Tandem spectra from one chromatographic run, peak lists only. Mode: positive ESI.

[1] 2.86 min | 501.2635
mz,RelativeIntensity
120.086,11
136.079,25
155.081,34
156.082,16
167.081,12
183.086,12
183.147,50
184.080,18
204.141,36
213.087,40
217.136,21
229.098,47
230.114,100
231.115,15
233.128,15
240.170,19
245.128,15
252.135,36
261.123,32
301.190,13
302.150,15
329.193,13
337.230,29
365.216,32
371.208,12
387.198,23
408.193,14
476.250,21

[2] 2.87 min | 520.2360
mz,RelativeIntensity
159.088,13
198.076,14
258.111,26
280.127,16
295.149,14
309.145,15
310.166,16
312.697,14
325.156,17
337.669,15
338.677,16
339.175,14
339.675,21
373.660,15
381.674,21
391.675,33
392.186,23
393.181,32
394.195,28
394.697,17
426.687,17
430.183,14
438.693,17
455.192,15
470.039,14
475.725,100
476.227,68
476.728,26

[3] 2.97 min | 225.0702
mz,RelativeIntensity
95.085,6
101.935,8
129.041,9
138.970,7
151.041,6
152.053,5
171.051,8
179.060,100
180.064,17
182.086,6
193.953,7
196.081,16
197.073,5
207.056,50
208.070,8
209.060,6

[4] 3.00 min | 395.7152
mz,RelativeIntensity
70.069,22
103.888,15
120.079,44
130.056,12
132.085,11
136.075,100
147.049,15
155.089,14
173.072,11
212.921,11
216.112,12
217.134,45
218.143,17
229.152,19
233.127,66
239.080,12
245.127,44
246.130,17
259.074,11
261.125,37
286.163,11
293.119,16
302.155,14
318.148,11
325.149,12
362.160,13
371.203,16
376.660,15

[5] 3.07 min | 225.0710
mz,RelativeIntensity
152.056,6
153.048,7
170.060,7
172.069,5
179.061,100
180.062,15
181.073,6
183.067,5
184.095,7
190.788,6
196.089,7
197.077,6
207.058,29
208.054,11
225.070,9

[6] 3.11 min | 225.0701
mz,RelativeIntensity
84.959,5
97.972,5
127.971,5
128.051,8
144.004,8
152.048,13
153.045,10
155.984,7
178.048,7
179.059,100
180.061,19
181.076,5
196.079,12
197.063,6
198.084,6
207.060,36
208.066,4
212.103,5
225.071,18

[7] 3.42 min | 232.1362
mz,RelativeIntensity
89.042,6
92.052,6
94.062,7
103.058,4
120.044,6
130.067,11
131.071,4
144.050,6
146.061,10
147.068,6
158.062,22
159.068,100
160.072,27
162.054,47
163.066,7
171.143,5
172.075,35
173.091,8
175.061,22
176.068,17
185.085,6
186.090,25
187.100,10
188.069,6
189.075,5
191.097,5
230.151,6
232.137,69

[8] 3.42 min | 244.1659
mz,RelativeIntensity
116.956,15
147.077,12
159.072,100
160.077,45
162.060,16
172.077,23
173.083,14
175.063,22
184.072,89
186.094,21
210.094,30
214.086,17
224.114,14
228.988,21
242.159,33

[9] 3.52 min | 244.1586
mz,RelativeIntensity
115.055,6
122.917,6
130.078,9
131.076,7
158.063,16
159.068,100
170.085,5
171.076,7
172.073,15
175.059,24
183.067,7
184.076,45
185.085,27
186.059,5
188.069,8
198.088,8
201.074,6
210.094,5
212.118,6
213.107,6
239.928,10
242.189,7

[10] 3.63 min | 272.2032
mz,RelativeIntensity
79.056,4
98.104,6
106.076,10
131.090,6
133.098,6
146.054,6
147.072,7
158.061,5
159.068,43
160.079,13
167.081,6
168.080,6
172.078,48
173.083,17
175.059,5
183.119,5
184.074,16
185.087,17
186.085,14
187.045,5
189.093,6
200.100,7
212.095,8
229.171,6
237.172,5
269.163,5
270.189,50
272.203,100

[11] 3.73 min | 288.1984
mz,RelativeIntensity
144.046,6
158.061,8
159.067,36
160.074,6
162.061,15
170.060,4
172.078,17
173.086,5
174.057,4
175.061,20
176.072,5
184.075,17
185.082,15
186.057,11
188.070,19
198.092,4
198.956,7
199.100,4
212.108,5
229.094,5
243.147,4
244.162,7
244.944,5
262.946,6
270.183,33
271.190,6
286.184,28
288.197,100

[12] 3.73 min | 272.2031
mz,RelativeIntensity
143.069,6
144.042,5
159.069,32
160.078,5
161.080,6
169.081,5
172.072,32
173.087,5
175.059,8
184.074,25
185.083,25
186.093,15
195.082,4
198.094,16
200.108,6
202.097,4
207.084,5
215.842,4
216.105,5
256.163,3
270.184,40
272.203,100

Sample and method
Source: Pseudomonas aeruginosa
MS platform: microTOF LC
Study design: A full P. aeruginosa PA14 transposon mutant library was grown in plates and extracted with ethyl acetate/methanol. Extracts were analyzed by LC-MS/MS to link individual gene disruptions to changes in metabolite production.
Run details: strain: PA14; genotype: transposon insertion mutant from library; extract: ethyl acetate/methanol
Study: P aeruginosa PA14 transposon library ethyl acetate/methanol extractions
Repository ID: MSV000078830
